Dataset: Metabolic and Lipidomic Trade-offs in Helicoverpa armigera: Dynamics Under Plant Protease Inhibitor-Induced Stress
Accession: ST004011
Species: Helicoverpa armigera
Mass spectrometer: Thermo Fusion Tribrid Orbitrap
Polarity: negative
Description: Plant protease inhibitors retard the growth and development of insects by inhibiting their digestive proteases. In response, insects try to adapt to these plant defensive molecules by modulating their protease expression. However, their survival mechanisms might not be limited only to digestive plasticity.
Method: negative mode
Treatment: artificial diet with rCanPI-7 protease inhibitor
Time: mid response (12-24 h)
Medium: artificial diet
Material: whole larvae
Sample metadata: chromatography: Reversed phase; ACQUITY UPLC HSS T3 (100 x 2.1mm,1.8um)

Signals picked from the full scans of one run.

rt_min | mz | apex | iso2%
6.27 | 919.4750 | 3.1e4 | -
6.27 | 436.8772 | 2.5e4 | -
6.27 | 577.3181 | 2.3e4 | -
6.27 | 492.3462 | 1.4e4 | -
6.27 | 428.9617 | 1.1e4 | -
6.27 | 448.8599 | 1.0e4 | -
6.27 | 713.2934 | 1.0e4 | -
6.29 | 526.8562 | 2.0e4 | -
6.29 | 369.3011 | 1.7e4 | -
6.29 | 502.8498 | 1.6e4 | -
6.29 | 723.5540 | 1.2e4 | -
6.29 | 459.8843 | 1.1e4 | -
6.29 | 366.8748 | 1.1e4 | -
6.29 | 637.4330 | 1.1e4 | -
6.29 | 889.5113 | 9.9e3 | -
6.32 | 380.3171 | 6.9e4 | -
6.32 | 599.3959 | 2.2e4 | -
6.32 | 458.8691 | 1.9e4 | -
6.32 | 555.3459 | 1.0e4 | -
6.35 | 565.3750 | 3.3e4 | -
6.35 | 300.9023 | 1.2e4 | -
6.35 | 574.8493 | 9.3e3 | -
6.35 | 325.9065 | 8.9e3 | -
6.37 | 380.1668 | 1.6e4 | -
6.37 | 296.8904 | 1.5e4 | -
6.37 | 370.8867 | 9.4e3 | -
6.40 | 515.3528 | 3.0e4 | -
6.40 | 643.2654 | 2.9e4 | -
6.40 | 500.8530 | 2.7e4 | -
6.40 | 434.8624 | 1.5e4 | -
6.40 | 579.3521 | 9.4e3 | -
6.43 | 469.9131 | 2.8e4 | -
6.43 | 415.2856 | 1.3e4 | -
6.43 | 595.8592 | 9.8e3 | -
6.46 | 1009.5899 | 1.6e4 | -
6.46 | 567.2614 | 1.4e4 | -
6.46 | 507.8760 | 1.4e4 | -
6.46 | 634.8906 | 1.1e4 | -
6.46 | 385.2962 | 9.2e3 | -
6.49 | 428.3172 | 4.9e4 | -
6.49 | 635.4172 | 3.3e4 | -
6.49 | 589.9016 | 3.2e4 | -
6.49 | 475.3392 | 2.3e4 | -
6.49 | 594.8434 | 1.9e4 | -
6.49 | 587.3607 | 1.6e4 | -
6.49 | 364.8778 | 1.5e4 | -
6.49 | 483.2788 | 1.4e4 | -
6.49 | 673.8764 | 1.1e4 | -
6.49 | 734.8300 | 9.5e3 | -
6.52 | 604.8722 | 4.7e4 | -
6.52 | 568.8407 | 2.6e4 | -
6.52 | 860.8480 | 2.1e4 | -
6.52 | 432.8654 | 2.1e4 | -
6.52 | 496.9495 | 1.2e4 | -
6.52 | 341.3062 | 1.2e4 | -
6.52 | 808.8345 | 1.2e4 | -
6.52 | 435.8941 | 1.0e4 | -
6.55 | 636.8284 | 2.4e4 | -
6.55 | 640.8399 | 2.3e4 | -
6.55 | 605.8884 | 2.0e4 | -
6.55 | 638.8248 | 1.4e4 | -
6.55 | 854.8313 | 1.2e4 | -
6.55 | 706.8124 | 1.2e4 | -
6.55 | 428.2810 | 1.2e4 | -
6.55 | 677.5118 | 1.0e4 | -
6.58 | 646.8569 | 6.9e4 | -
6.58 | 714.8445 | 5.0e4 | -
6.58 | 368.3171 | 4.4e4 | -
6.58 | 376.9038 | 3.4e4 | -
6.58 | 504.8648 | 3.1e4 | -
6.58 | 308.9163 | 3.0e4 | -
6.58 | 401.9256 | 2.6e4 | -
6.58 | 619.4222 | 2.1e4 | -
6.58 | 874.5461 | 1.9e4 | -
6.58 | 333.9382 | 1.9e4 | -
6.58 | 240.9288 | 1.6e4 | -
6.58 | 590.9026 | 1.3e4 | -
6.58 | 355.3219 | 9.4e3 | -
6.61 | 541.3685 | 8.2e4 | -
6.61 | 718.8563 | 3.6e4 | -
6.61 | 859.5545 | 3.3e4 | -
6.61 | 655.3618 | 2.9e4 | -
6.61 | 782.8320 | 2.8e4 | -
6.61 | 537.9008 | 2.4e4 | -
6.61 | 708.8276 | 1.8e4 | -
6.61 | 626.3849 | 1.6e4 | -
6.61 | 772.8035 | 1.4e4 | -
6.61 | 699.3571 | 1.4e4 | -
6.61 | 362.2833 | 1.3e4 | -
6.61 | 730.8168 | 1.3e4 | -
6.61 | 277.1226 | 1.3e4 | -
6.61 | 631.4006 | 1.2e4 | -
6.61 | 327.2905 | 1.1e4 | -
6.61 | 600.3518 | 1.1e4 | -
6.61 | 635.2912 | 1.0e4 | -
6.61 | 520.8380 | 9.9e3 | -
6.64 | 306.9192 | 9.2e4 | -
6.64 | 572.8524 | 3.0e4 | -
6.64 | 786.8440 | 2.3e4 | -
6.64 | 716.8410 | 1.6e4 | -
6.64 | 298.8874 | 1.2e4 | -
6.64 | 372.3121 | 1.1e4 | -
6.64 | 771.5013 | 1.1e4 | -
6.64 | 774.8003 | 1.0e4 | -
6.64 | 668.8414 | 9.6e3 | -
6.64 | 506.8616 | 9.6e3 | -
6.64 | 644.8520 | 9.6e3 | -
6.67 | 792.8606 | 4.1e4 | -
6.67 | 580.8659 | 3.8e4 | -
6.67 | 704.8159 | 2.1e4 | -
6.67 | 570.8372 | 1.7e4 | -
6.67 | 928.8357 | 1.2e4 | -
6.67 | 390.8808 | 1.0e4 | -
6.67 | 784.8290 | 9.9e3 | -
6.67 | 438.8742 | 9.4e3 | -
6.67 | 918.8066 | 9.0e3 | -
6.70 | 858.5511 | 6.8e4 | -
6.70 | 721.5384 | 4.5e4 | -
6.70 | 444.8912 | 4.3e4 | -
6.70 | 648.8534 | 2.1e4 | -
6.70 | 850.8195 | 1.9e4 | -
6.70 | 411.3119 | 1.6e4 | -
6.70 | 776.8152 | 1.3e4 | -
6.70 | 564.9370 | 1.3e4 | -
6.70 | 527.8715 | 1.1e4 | -
6.70 | 360.9743 | 9.9e3 | -
6.70 | 461.8816 | 9.2e3 | -
6.70 | 747.4052 | 9.2e3 | -
6.73 | 596.3938 | 4.5e4 | -
6.76 | 611.4296 | 2.0e4 | -
6.76 | 662.8298 | 1.3e4 | -
6.76 | 465.3244 | 1.2e4 | -
6.79 | 737.2550 | 7.8e4 | -
6.79 | 805.2425 | 4.8e4 | -
6.79 | 703.5281 | 3.3e4 | -
6.79 | 873.2298 | 3.1e4 | -
6.79 | 941.2171 | 2.8e4 | -
6.79 | 550.2822 | 2.7e4 | -
6.79 | 523.2633 | 2.5e4 | 32
6.79 | 591.2511 | 2.0e4 | -
6.79 | 727.2262 | 1.9e4 | -
6.79 | 659.2388 | 1.9e4 | -
6.79 | 795.2135 | 1.7e4 | -
6.79 | 1009.2049 | 1.5e4 | -
6.79 | 863.2005 | 1.4e4 | -
6.79 | 637.4334 | 1.1e4 | -
6.79 | 931.1888 | 1.1e4 | -
6.79 | 663.2507 | 9.5e3 | -
6.82 | 591.4538 | 1.3e4 | -
6.82 | 591.3211 | 1.3e4 | -
6.82 | 681.3829 | 9.7e3 | -
6.85 | 499.3643 | 2.9e4 | -
6.85 | 551.3054 | 2.7e4 | -
6.85 | 367.2468 | 1.6e4 | -
6.85 | 356.1666 | 1.2e4 | -
6.85 | 320.7752 | 1.2e4 | -
6.88 | 400.1561 | 6.3e4 | -
6.88 | 1020.6612 | 4.6e4 | 21
6.88 | 494.3339 | 3.1e4 | -
6.88 | 711.5067 | 3.0e4 | -
6.88 | 707.4747 | 2.8e4 | -
6.88 | 500.3959 | 2.4e4 | -
6.88 | 514.3752 | 2.4e4 | -
6.88 | 442.1667 | 1.8e4 | -
6.88 | 1042.6433 | 1.7e4 | -
6.88 | 439.8886 | 1.7e4 | -
6.88 | 478.3314 | 1.5e4 | -
6.88 | 699.4615 | 1.4e4 | -
6.88 | 474.2860 | 1.4e4 | -
6.88 | 831.2581 | 1.3e4 | -
6.88 | 726.4804 | 1.3e4 | -
6.88 | 697.4451 | 1.3e4 | -
6.88 | 701.4772 | 1.1e4 | -
6.88 | 475.3277 | 1.0e4 | -
6.88 | 318.7745 | 9.7e3 | -
6.91 | 559.3079 | 6.3e4 | -
6.91 | 361.1634 | 5.6e4 | -
6.91 | 594.3963 | 5.6e4 | -
6.91 | 338.1975 | 5.3e4 | -
6.91 | 433.1129 | 3.7e4 | -
6.91 | 374.1323 | 3.6e4 | -
6.91 | 353.1640 | 3.2e4 | -
6.91 | 770.4991 | 3.2e4 | -
6.91 | 627.2955 | 3.0e4 | -
6.91 | 693.4959 | 2.6e4 | -
6.91 | 695.2830 | 2.5e4 | -
6.91 | 301.2386 | 2.4e4 | -
6.91 | 856.5352 | 2.3e4 | -
6.91 | 431.1119 | 2.2e4 | -
6.91 | 427.1145 | 2.0e4 | -
6.91 | 430.1136 | 2.0e4 | -
6.91 | 462.3207 | 1.4e4 | -
6.91 | 432.1141 | 1.4e4 | -
6.91 | 510.1543 | 1.4e4 | -
6.91 | 429.1129 | 1.3e4 | -
6.91 | 527.1832 | 1.3e4 | -
6.91 | 611.4903 | 1.3e4 | -
6.91 | 663.1581 | 1.2e4 | -
6.91 | 679.4176 | 1.2e4 | -
6.91 | 681.4503 | 1.2e4 | -
